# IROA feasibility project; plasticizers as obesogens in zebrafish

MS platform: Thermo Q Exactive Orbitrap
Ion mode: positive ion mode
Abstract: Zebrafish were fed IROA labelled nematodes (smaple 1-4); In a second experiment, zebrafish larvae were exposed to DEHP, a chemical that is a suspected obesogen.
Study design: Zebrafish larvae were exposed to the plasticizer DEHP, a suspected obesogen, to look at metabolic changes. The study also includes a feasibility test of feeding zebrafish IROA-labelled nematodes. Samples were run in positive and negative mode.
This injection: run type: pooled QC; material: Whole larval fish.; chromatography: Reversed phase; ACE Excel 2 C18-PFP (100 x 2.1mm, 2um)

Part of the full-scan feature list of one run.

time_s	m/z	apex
583	109.101	1.0e5
583	83.517	8.0e4
583	143.106	5.8e4
583	125.096	5.3e4
583	198.128	3.5e4
583	89.507	2.0e5
583	176.107	6.7e4
583	135.554	5.4e4
583	82.022	2.1e5
583	139.018	1.6e5
583	255.156	1.6e5
583	233.175	1.9e5
583	134.045	1.0e5
583	73.532	8.1e4
583	246.169	5.8e4
583	250.200	3.8e4
584	147.062	1.3e5
584	102.007	9.2e4
584	83.517	7.6e4
584	99.014	7.0e4
585	91.528	3.8e4
585	82.022	2.0e5
585	131.533	4.9e4
585	89.507	2.0e5
585	73.532	8.0e4
586	82.022	2.1e5
586	83.517	8.6e4
586	90.548	9.8e4
586	211.096	7.7e4
586	251.162	3.5e4
587	149.059	9.8e4
587	103.031	1.3e5
587	82.022	2.3e5
588	99.014	7.1e4
588	95.044	1.2e5
588	70.514	5.1e4
589	141.071	5.1e4
589	197.117	4.1e4
589	102.061	1.0e5
589	83.037	6.4e4
589	109.042	6.3e4
590	83.536	8.4e4
590	73.532	7.8e4
590	90.506	6.8e4
590	215.127	3.7e4
591	173.117	8.0e4
591	91.524	1.1e5
591	102.007	1.1e5
591	90.504	1.0e5
591	82.022	2.4e5
592	111.522	8.0e4
592	90.507	6.9e4
592	203.127	1.2e5
592	162.067	9.8e4
592	72.009	3.6e4
592	139.111	4.6e4
593	153.127	6.5e4
593	83.037	5.8e4
594	171.138	8.3e4
594	99.014	7.2e4
594	327.217	6.7e4
594	89.507	2.2e5
594	94.546	1.0e5
595	202.216	5.2e4
595	141.127	3.9e4
595	251.162	3.8e4
596	442.336	1.1e5
596	83.037	6.2e4
596	425.311	4.0e4
597	89.507	1.9e5
597	73.532	7.5e4
597	103.037	7.1e4
597	447.293	4.6e4
597	82.022	2.0e5
597	143.064	6.3e4
597	223.169	2.4e5
597	263.161	1.8e5
597	205.158	7.4e4
599	83.517	8.0e4
599	73.532	6.9e4
599	152.016	6.9e4
600	90.504	8.9e4
600	112.018	3.2e5
600	89.507	1.7e5
600	151.112	1.4e5
600	73.532	7.0e4
600	200.164	3.5e4
601	191.104	2.7e5
601	185.023	1.7e5
601	73.532	8.2e4
601	222.147	4.8e4
602	82.022	2.1e5
602	90.507	7.2e4
602	186.149	3.9e4
602	90.550	8.2e4
602	133.101	6.0e4
603	169.122	1.6e5
603	73.532	8.7e4
603	209.115	6.0e4
603	230.174	5.3e4
